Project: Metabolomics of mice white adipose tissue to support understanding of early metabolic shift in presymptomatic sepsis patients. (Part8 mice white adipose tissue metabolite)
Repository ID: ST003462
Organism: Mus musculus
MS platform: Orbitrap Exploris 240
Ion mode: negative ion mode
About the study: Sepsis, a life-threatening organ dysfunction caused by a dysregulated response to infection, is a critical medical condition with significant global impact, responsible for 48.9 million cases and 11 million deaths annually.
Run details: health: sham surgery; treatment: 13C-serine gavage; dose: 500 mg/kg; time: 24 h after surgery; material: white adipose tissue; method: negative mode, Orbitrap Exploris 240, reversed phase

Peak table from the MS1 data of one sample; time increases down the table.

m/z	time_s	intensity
348.839	761	3.6e4
367.877	761	3.2e4
156.895	762	5.7e4
166.994	762	4.4e4
164.896	762	3.5e4
591.762	762	3.5e4
219.950	763	1.0e5
175.962	763	5.8e4
191.946	763	3.4e4
330.899	763	3.3e4
606.787	763	3.3e4
130.939	763	2.6e4
218.952	763	4.1e4
285.853	763	3.6e4
146.884	765	4.7e4
251.915	765	4.2e4
147.935	765	3.5e4
305.910	765	3.5e4
246.908	765	3.5e4
403.850	765	3.3e4
363.882	765	3.2e4
657.717	765	2.8e4
538.801	765	3.7e4
344.864	765	3.4e4
514.821	765	3.1e4
182.902	765	2.9e4
89.941	766	4.1e4
256.868	766	4.1e4
766.694	766	4.1e4
136.906	766	3.9e4
617.767	766	3.9e4
167.924	766	3.1e4
481.793	766	2.8e4
324.846	766	2.7e4
221.842	766	2.6e4
214.880	767	3.5e4
209.919	767	3.9e4
178.904	767	3.4e4
154.974	767	3.0e4
262.858	767	2.9e4
187.873	767	2.9e4
520.777	767	2.6e4
327.906	768	4.1e4
187.097	768	4.1e4
162.934	768	3.9e4
553.875	768	3.5e4
181.907	768	3.4e4
342.825	768	2.8e4
165.844	769	5.9e4
519.778	769	3.8e4
186.934	769	3.8e4
437.814	769	3.6e4
790.696	769	3.4e4
493.819	769	3.2e4
350.858	769	3.0e4
131.944	769	3.0e4
343.893	769	2.7e4
393.894	769	5.4e4
308.864	769	4.3e4
290.890	769	4.2e4
557.871	769	4.0e4
624.708	769	3.8e4
407.879	769	3.2e4
678.797	769	3.1e4
333.865	769	3.0e4
556.720	769	2.9e4
463.890	770	3.7e4
114.949	770	3.6e4
142.929	771	4.3e4
172.894	771	3.7e4
257.906	771	2.6e4
156.895	772	2.9e4
582.881	772	2.8e4
602.765	772	2.8e4
136.906	772	3.9e4
325.907	773	4.7e4
199.887	773	4.6e4
522.776	773	4.5e4
517.779	773	3.7e4
348.839	773	3.2e4
355.849	773	3.1e4
248.922	773	3.0e4
606.789	773	2.9e4
208.977	773	2.8e4
176.949	774	3.9e4
384.874	774	3.4e4
184.890	774	3.2e4
199.894	774	3.1e4
398.887	774	2.9e4
344.864	774	2.6e4
244.884	774	3.4e4
579.812	774	3.4e4
128.871	774	3.1e4
173.876	774	2.9e4
204.974	775	3.4e4
603.795	775	2.6e4
562.777	775	2.6e4
330.899	776	3.2e4
222.841	776	5.5e4
136.892	776	4.4e4
